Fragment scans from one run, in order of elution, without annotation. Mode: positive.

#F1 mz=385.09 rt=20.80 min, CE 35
222.0335 6
258.9727 12
265.0797 12
276.9963 43
294.9218 78
306.9536 13
325.0628 64
348.3697 16
349.0750 44
367.1415 100

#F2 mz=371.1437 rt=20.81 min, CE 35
191.9368 5
209.0775 31
281.1995 17
335.1410 11
353.0721 100

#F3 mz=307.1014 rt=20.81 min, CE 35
145.0413 11
162.8798 6
211.0105 5
228.9987 5
241.0125 10
253.0479 8
261.1032 17
271.0675 34
279.1363 6
289.0391 100

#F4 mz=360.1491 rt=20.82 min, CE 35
162.9069 5
198.0574 4
288.8133 7
325.0570 100
332.2050 16
342.0815 38
343.0610 7

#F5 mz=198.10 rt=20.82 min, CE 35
179.9590 100
180.9673 4

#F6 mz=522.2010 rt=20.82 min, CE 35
268.3273 4
421.0524 5
438.3358 6
468.2890 12
480.3951 7
486.2711 11
487.1591 13
504.2293 100

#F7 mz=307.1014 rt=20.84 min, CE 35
144.9987 11
211.0052 6
229.0156 5
240.9596 10
243.0220 10
253.1245 7
258.7493 5
260.9977 16
270.9745 29
288.9763 100

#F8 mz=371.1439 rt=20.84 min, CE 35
192.0741 6
209.0039 34
251.0295 5
280.1538 6
281.2181 8
335.1498 9
353.0239 100

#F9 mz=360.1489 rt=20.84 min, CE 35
162.9634 5
288.8719 10
325.1048 100
332.2839 10
342.1286 44
343.0244 6

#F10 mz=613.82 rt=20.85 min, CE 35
377.9412 19
432.8643 22
451.0730 26
471.1378 43
523.0665 28
554.3300 27
566.5869 29
577.1984 27
595.2573 100
596.3658 56

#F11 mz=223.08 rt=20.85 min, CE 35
96.9685 5
159.0119 7
163.1080 4
169.0229 6
176.9480 54
187.0274 31
192.8995 7
195.0607 6
204.9609 100

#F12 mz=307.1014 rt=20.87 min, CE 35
145.0906 13
204.9928 7
225.1174 6
234.9871 9
240.8148 10
243.0135 12
252.9905 9
261.0951 14
270.9673 59
288.9250 100

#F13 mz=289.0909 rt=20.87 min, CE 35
126.9675 29
145.0055 8
193.0265 13
208.0959 9
211.0797 11
224.7720 10
241.0049 10
253.1225 26
271.1323 100
280.0848 25

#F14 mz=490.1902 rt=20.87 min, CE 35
311.0125 10
455.4644 6
473.1457 100

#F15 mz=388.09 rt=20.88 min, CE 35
288.7792 16
297.9910 100
327.9825 6
370.1406 30
371.1076 4
379.1616 58

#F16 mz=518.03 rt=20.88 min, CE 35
315.9987 13
337.9911 76
357.9462 8
375.9769 100
481.5246 4
490.3281 5
499.4283 40
500.0920 52

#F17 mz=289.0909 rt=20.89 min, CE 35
126.9170 28
144.9463 8
169.0296 11
199.1116 13
210.9629 9
223.0286 11
243.0946 9
253.0792 30
271.0245 100
280.1097 37

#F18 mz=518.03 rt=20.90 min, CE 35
257.1429 6
316.0361 14
332.2795 7
338.0690 100
356.1392 15
357.8115 29
375.9380 83
464.1983 9
482.2415 7
500.4277 16

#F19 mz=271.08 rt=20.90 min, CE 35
188.9507 8
193.0370 13
197.1075 8
200.1280 12
211.0262 11
225.1220 8
235.1437 13
241.1767 11
243.1908 15
252.9990 100

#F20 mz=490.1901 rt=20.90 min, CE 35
310.2812 7
311.2064 9
455.1985 6
472.2137 24
473.1534 100

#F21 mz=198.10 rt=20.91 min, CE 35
162.8832 17
179.9358 100
180.9827 5

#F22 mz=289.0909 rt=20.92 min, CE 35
126.9563 32
144.9733 9
198.9947 9
208.1326 9
222.9975 9
241.0515 11
242.9993 14
253.0804 34
271.0197 100
280.1850 22

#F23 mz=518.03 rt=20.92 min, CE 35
315.8956 8
337.9936 80
356.1579 5
358.0405 6
376.0273 93
481.2429 4
482.4558 6
499.7590 100

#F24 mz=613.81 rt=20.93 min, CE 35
271.0197 40
432.6891 40
442.2245 75
443.0461 44
451.5008 79
532.7548 46
536.3108 51
578.5584 100
595.3798 83
598.6773 48

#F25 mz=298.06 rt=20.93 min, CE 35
109.0092 5
144.8382 7
162.8887 11
207.9335 44
244.0566 4
262.1187 5
267.9789 5
279.2807 18
280.0695 35
288.9370 100

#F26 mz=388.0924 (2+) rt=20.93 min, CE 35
289.1711 6
298.0315 100
352.1183 5
369.7788 18
370.6100 6
379.2318 21
532.5789 5

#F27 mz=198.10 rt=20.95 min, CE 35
162.9830 15
179.9268 100

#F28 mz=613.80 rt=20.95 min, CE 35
393.3802 19
432.9637 14
450.9836 25
471.1318 34
494.5695 14
559.2353 13
576.9545 11
578.5285 16
595.3198 100
596.3983 36

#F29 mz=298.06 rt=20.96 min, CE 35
144.8748 6
162.8369 7
207.9479 51
261.1609 4
262.1683 6
279.1511 23
280.1508 33
288.9315 100

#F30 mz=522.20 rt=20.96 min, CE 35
306.2559 6
338.0538 5
341.9335 8
420.3348 7
421.0377 5
430.7027 8
438.1932 7
468.4216 7
486.1608 19
504.3083 100

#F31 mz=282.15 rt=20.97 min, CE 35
162.9154 6
191.1910 8
192.1230 5
228.9030 100
236.0150 6
246.1412 6
246.9047 13
264.0071 15
265.0541 14
272.7869 12

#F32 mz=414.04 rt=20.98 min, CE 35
294.1225 19
324.0620 100
377.9045 11
384.2076 5
396.1072 41

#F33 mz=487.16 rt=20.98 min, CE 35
288.9925 13
295.0493 15
306.1796 13
307.0737 17
324.0573 14
325.0251 100
396.9006 14
451.0379 16
468.2973 12
469.1723 82

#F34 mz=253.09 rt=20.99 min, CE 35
162.8644 8
170.7959 4
186.8012 8
188.9480 13
193.0574 4
198.9920 18
207.1010 18
216.9502 57
223.1320 6
234.9384 100

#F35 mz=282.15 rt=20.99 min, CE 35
162.9331 10
191.0625 5
192.0585 20
229.0660 100
235.9962 6
246.8467 13
264.0578 11
264.9527 9
272.9742 11

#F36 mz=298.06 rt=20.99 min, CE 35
144.8690 6
162.9313 12
198.9384 5
208.0212 55
261.0553 5
279.1318 16
280.0683 23
288.9896 100

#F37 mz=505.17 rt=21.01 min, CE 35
325.1446 45
353.2704 8
421.2280 9
450.8656 8
469.0125 20
474.4707 8
484.2927 19
486.4471 53
487.3660 100
496.1707 20

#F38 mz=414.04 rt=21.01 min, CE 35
294.0858 11
324.0106 100
353.9833 4
395.3828 24
396.1776 31

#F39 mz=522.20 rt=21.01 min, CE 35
342.0779 5
358.0519 5
360.2313 9
363.1564 6
432.4739 5
460.4151 8
486.3658 11
504.2688 100
511.6574 8
513.4045 15

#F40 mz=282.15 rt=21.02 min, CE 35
162.8459 6
191.7943 20
228.8781 100
235.8339 4
246.8373 17
264.0491 19
264.9757 5
273.0354 6

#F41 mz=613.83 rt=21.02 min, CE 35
318.7559 79
418.4117 43
432.9800 80
443.1940 55
451.2080 100
470.9238 57
531.7349 82
533.5062 44
578.0326 58
596.4368 80

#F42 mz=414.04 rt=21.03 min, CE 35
294.1098 12
324.0057 100
395.3912 17
396.2434 26

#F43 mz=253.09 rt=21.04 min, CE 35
126.9189 6
186.9332 10
188.9701 13
193.0851 6
198.9283 25
207.0175 23
217.0341 44
222.9650 6
225.1304 5
234.9481 100

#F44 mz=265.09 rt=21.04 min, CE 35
126.9854 10
187.1695 12
198.8869 13
204.7820 6
210.8875 7
216.9534 10
219.0963 33
228.9233 35
236.9387 7
246.9308 100

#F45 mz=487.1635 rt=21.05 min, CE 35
288.0039 17
324.0639 21
324.9803 100
361.0722 21
396.9334 20
427.2231 35
451.3811 34
457.7730 17
468.3759 70
469.3191 82

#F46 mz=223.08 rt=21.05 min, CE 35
176.9871 63
186.9300 49
192.9767 6
194.9253 8
204.8849 100
207.1592 5

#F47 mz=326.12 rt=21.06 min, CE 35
163.1441 7
236.1046 4
254.0366 7
259.1194 4
259.9325 11
269.0720 46
270.2509 5
272.0356 26
289.8017 100
307.9666 21

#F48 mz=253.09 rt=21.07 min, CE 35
152.8963 4
162.9852 7
187.0773 6
188.9803 13
198.9972 20
206.9565 20
216.9898 57
222.9045 6
225.1639 7
235.0989 100

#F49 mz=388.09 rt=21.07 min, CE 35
280.1702 7
296.1054 6
298.0329 100
324.3123 9
346.2596 7
360.1389 11
368.2426 8
369.3930 23
370.2449 62
379.1659 98

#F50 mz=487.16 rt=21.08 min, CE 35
271.0492 17
288.9236 47
324.8069 93
397.3407 17
406.0929 32
438.2685 19
451.2286 14
459.8582 17
468.1227 40
469.0346 100

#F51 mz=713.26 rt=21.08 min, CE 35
354.1368 80
449.1560 22
535.3621 18
569.2737 30
658.2942 17
666.9384 69
695.1918 100

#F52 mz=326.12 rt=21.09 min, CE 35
162.8219 7
163.8572 8
235.9765 7
259.1916 8
259.9734 17
269.3104 27
272.0148 24
289.2775 21
289.8915 100
308.1588 20

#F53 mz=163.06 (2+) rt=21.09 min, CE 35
114.8514 9
116.9092 95
126.9078 12
134.8739 12
144.9226 100

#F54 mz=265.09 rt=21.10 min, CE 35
198.8156 8
204.9820 8
210.7986 8
218.9240 21
229.0134 41
237.0069 6
247.0834 100

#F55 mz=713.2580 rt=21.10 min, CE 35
345.1823 25
465.0454 41
535.4512 47
571.1567 54
623.3260 54
677.1078 30
695.2083 100

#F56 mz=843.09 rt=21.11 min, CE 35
337.9892 23
688.3132 100
752.3856 95
824.3107 60

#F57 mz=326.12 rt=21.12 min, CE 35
145.8919 5
162.8333 7
163.9133 7
268.1736 10
269.1160 35
270.2175 5
271.9831 23
289.3409 14
290.0028 100
308.0462 32

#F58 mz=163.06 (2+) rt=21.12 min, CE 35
96.8833 6
114.9220 6
117.0041 98
126.9336 14
134.8303 18
144.8316 100

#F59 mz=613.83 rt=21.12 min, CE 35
443.3157 19
451.9453 25
475.1452 49
493.5784 12
516.0138 13
524.2324 84
538.4336 25
560.7145 13
567.9182 100
595.1707 34

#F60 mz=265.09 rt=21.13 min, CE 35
136.9442 8
146.8614 10
187.0624 10
201.0826 11
205.0590 11
211.1362 10
219.1479 31
228.9342 18
235.0242 7
247.0552 100

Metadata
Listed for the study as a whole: food metagenome, blank sample
Acquired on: LTQ-FT (Thermo Fisher Scientific)
Sample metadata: food: Honey; organism: food metagenome
Study: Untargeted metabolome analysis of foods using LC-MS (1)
